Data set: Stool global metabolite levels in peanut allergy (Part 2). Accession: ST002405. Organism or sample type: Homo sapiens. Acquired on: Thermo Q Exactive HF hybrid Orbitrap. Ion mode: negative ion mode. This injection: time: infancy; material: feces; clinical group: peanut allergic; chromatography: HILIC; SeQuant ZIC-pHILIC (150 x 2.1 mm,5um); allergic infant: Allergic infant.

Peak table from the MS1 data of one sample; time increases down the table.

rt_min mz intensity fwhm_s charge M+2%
10.08 411.0951 5.4e4 27 - -
10.08 93.0000 4.5e4 26 - -
10.10 371.1191 1.1e5 17 - -
10.10 190.0714 1.0e5 13 - -
10.10 94.0286 8.7e4 13 - -
10.10 132.0659 7.5e4 11 - -
10.10 351.0929 7.1e4 12 - -
10.10 361.0774 5.5e4 27 - -
10.10 125.0236 5.1e4 9 - -
10.10 125.8996 4.8e4 27 - -
10.10 166.9564 4.6e4 9 - -
10.10 363.0935 4.3e4 15 - -
10.13 179.0117 2.1e5 13 - -
10.13 352.0935 1.1e5 13 - -
10.13 417.1245 9.5e4 15 - -
10.13 94.0289 9.0e4 16 - -
10.13 129.0549 6.4e4 12 - -
10.13 188.0558 5.9e4 10 - -
10.13 183.0294 5.6e4 19 - -
10.13 91.0389 5.1e4 25 - -
10.13 130.0502 4.6e4 25 - -
10.13 280.0827 4.5e4 10 - -
10.13 94.9627 4.2e4 25 - -
10.16 359.1196 2.8e5 11 1 -
10.16 224.0537 9.0e4 10 - -
10.16 329.0725 8.4e4 12 - -
10.16 101.0598 6.9e4 11 - -
10.16 95.9790 6.9e4 24 - -
10.16 90.0267 6.8e4 19 - -
10.16 263.0882 6.8e4 21 - -
10.16 88.0395 6.3e4 10 - -
10.16 158.0818 5.4e4 6 - -
10.16 103.9980 5.1e4 9 - -
10.16 439.1086 5.1e4 18 - -
10.16 256.0593 4.8e4 13 - -
10.16 315.0931 4.7e4 19 - -
10.16 308.0710 4.2e4 7 - -
10.18 96.9859 7.0e4 9 - -
10.18 382.1353 6.0e4 13 - -
10.18 227.0324 5.2e4 15 - -
10.18 92.0206 5.1e4 39 - -
10.18 306.0395 4.5e4 10 - -
10.18 247.0456 4.5e4 10 - -
10.18 275.0774 4.4e4 15 - -
10.18 109.0285 4.3e4 10 - -
10.18 203.0113 4.1e4 9 - -
10.20 123.9012 9.1e4 12 - -
10.20 132.8672 8.1e4 16 - -
10.20 195.8104 7.8e4 9 - -
10.20 367.1050 6.7e4 10 - -
10.20 134.8642 5.8e4 18 - -
10.20 429.0886 5.6e4 21 - -
10.20 197.0450 5.5e4 22 - -
10.20 158.0818 5.4e4 10 - -
10.20 258.0730 5.1e4 10 - -
10.20 289.1043 4.8e4 16 - -
10.20 137.0238 4.4e4 8 - -
10.22 226.0354 2.3e5 12 - -
10.22 357.0674 2.3e5 13 1 -
10.22 371.0831 2.0e5 12 1 12
10.22 368.1196 1.0e5 13 - -
10.22 201.0763 8.2e4 15 - -
10.22 111.0191 8.0e4 11 - -
10.22 459.1358 7.4e4 22 - -
10.22 197.8075 7.0e4 10 - -
10.22 215.0324 6.0e4 11 - -
10.22 217.0351 4.9e4 15 - -
10.22 387.0931 4.9e4 18 - -
10.22 231.0983 4.9e4 12 - -
10.25 85.0284 1.3e5 32 - -
10.25 115.0757 9.8e4 18 - -
10.25 273.0384 6.4e4 19 - -
10.25 216.0509 5.8e4 27 - -
10.25 439.1096 4.6e4 11 - -
10.25 533.1521 4.2e4 16 - -
10.25 91.0381 4.1e4 18 - -
10.27 203.0555 9.7e4 17 - -
10.27 151.0395 7.9e4 29 - -
10.27 401.1088 5.8e4 22 - -
10.27 326.0644 4.6e4 9 - -
10.29 445.1198 1.1e5 35 1 -
10.29 139.0224 9.5e4 6 - -
10.29 215.9912 7.2e4 37 - -
10.29 117.0549 6.6e4 12 - -
10.29 101.0597 6.5e4 22 - -
10.29 128.0345 5.5e4 17 - -
10.29 89.0080 4.7e4 16 - -
10.29 236.0774 4.5e4 13 - -
10.29 125.8984 4.2e4 9 - -
10.31 145.0613 1.8e5 11 - -
10.31 321.0827 1.8e5 21 1 -
10.31 230.0667 1.2e5 18 - -
10.31 315.0487 1.0e5 12 - -
10.31 264.0546 9.5e4 13 - -
10.31 201.1240 8.3e4 15 - -
10.31 545.1724 6.2e4 32 - -
10.31 471.0989 4.5e4 14 - -
10.33 165.0775 2.2e5 8 - -
10.35 90.9703 2.0e5 35 - -
10.38 123.9011 9.8e4 23 - -
10.38 169.0248 8.4e4 13 - -
10.38 169.0499 7.9e4 14 - -
10.38 280.1039 5.2e4 17 - -
10.38 89.0084 4.9e4 45 - -
10.40 111.0191 7.4e4 19 - -
10.40 181.0281 4.5e4 14 - -
10.43 261.0615 2.0e5 19 1 -
10.43 245.1142 1.2e5 19 - -
10.43 199.0608 4.6e4 13 - -
10.43 361.1349 4.6e4 13 - -
10.43 94.9629 4.3e4 30 - -
10.45 255.0544 1.6e5 13 - -
10.45 87.0077 1.3e5 19 - -
10.45 196.0247 1.2e5 13 - -
10.45 339.0929 1.0e5 21 - -
10.45 244.0672 8.9e4 10 - -
10.45 330.0807 6.4e4 14 - -
10.45 159.0295 6.1e4 10 - -
10.45 143.0342 5.9e4 19 - -
10.45 146.0453 4.3e4 12 - -
10.48 355.1053 3.0e5 13 1 -
10.48 203.0559 1.6e5 27 - -
10.48 174.0766 1.6e5 14 - -
10.48 245.0778 1.6e5 13 1 -
10.48 115.0028 1.6e5 20 - -
10.48 123.9014 1.0e5 29 - -
10.48 115.0756 7.8e4 12 - -
10.48 209.0453 6.0e4 11 - -
10.48 159.0658 5.8e4 10 - -
10.48 354.1092 5.8e4 13 - -
10.48 160.0607 5.2e4 24 - -
10.48 208.0820 4.3e4 11 - -
10.50 88.0393 7.8e4 32 - -
10.50 111.0079 4.2e4 17 - -
10.52 310.1142 2.5e5 17 1 -
10.52 237.0438 1.3e5 17 - -
10.52 378.1040 8.2e4 20 - -
10.52 135.0446 6.6e4 13 - -
10.52 178.0717 5.9e4 16 - -
10.52 117.0550 5.6e4 16 - -
10.52 91.0389 5.1e4 34 - -
10.52 297.1252 4.4e4 13 - -
10.52 145.0502 4.4e4 8 - -
10.54 353.0895 1.8e5 15 - -
10.54 364.0494 1.6e5 14 - -
10.54 366.0459 1.0e5 14 - -
10.54 117.0185 7.9e4 42 - -
10.54 159.0657 7.7e4 14 - -
10.54 474.1471 6.2e4 8 - -
10.54 76.9689 5.3e4 35 - -
10.54 387.1144 5.1e4 14 - -
10.54 103.0392 5.1e4 39 - -
10.54 218.0667 5.1e4 14 - -
10.54 477.1054 4.4e4 13 - -
10.54 217.0715 4.4e4 16 - -
10.57 121.0287 1.3e5 25 - -
10.57 75.0075 6.8e4 14 - -
10.57 151.0252 6.3e4 10 - -
10.57 123.0445 6.1e4 8 - -
10.57 368.0445 5.9e4 16 - -
10.57 220.4119 5.0e4 10 - -
10.57 179.0131 4.8e4 13 - -
10.59 263.0707 1.0e5 15 - -
10.59 111.0192 9.2e4 22 - -
10.59 159.0661 7.1e4 6 - -
10.59 385.0991 5.1e4 15 - -
10.59 96.9764 4.2e4 18 - -
10.62 73.0284 1.9e5 15 - -
10.62 249.0225 1.5e5 17 - -
10.62 169.0135 8.3e4 36 - -
10.62 352.0932 5.6e4 11 - -
10.62 132.0659 5.5e4 24 - -
10.62 125.5266 5.5e4 14 - -
10.62 103.9979 5.3e4 21 - -
10.62 161.0086 5.0e4 16 - -
10.62 250.0932 4.7e4 14 - -
10.62 174.9856 4.7e4 29 - -
10.62 151.0257 4.7e4 11 - -
10.62 168.0470 4.2e4 10 - -
10.64 147.0293 1.7e5 36 - -
10.64 187.0606 1.0e5 23 - -
10.64 373.0438 8.3e4 13 - -
10.64 344.1097 7.3e4 16 - -
10.64 98.9659 6.3e4 16 - -
10.64 118.0498 5.9e4 5 - -
10.64 295.0669 4.3e4 32 - -
10.64 220.9977 4.1e4 11 - -
10.66 353.0703 2.6e5 11 1 -
10.66 337.0775 1.9e5 39 - -
10.66 164.5377 1.7e5 11 - -
10.66 127.0757 1.6e5 51 - -
10.66 165.5441 1.6e5 14 - -
10.66 102.0551 1.2e5 13 - -
10.66 87.0076 1.2e5 15 - -
10.66 203.1031 1.1e5 11 - -
10.66 151.0396 9.9e4 19 - -
10.66 128.0345 6.8e4 22 - -
10.69 114.0552 1.7e5 17 - -
10.69 252.0624 1.4e5 15 - -
10.69 75.0076 8.8e4 11 - -
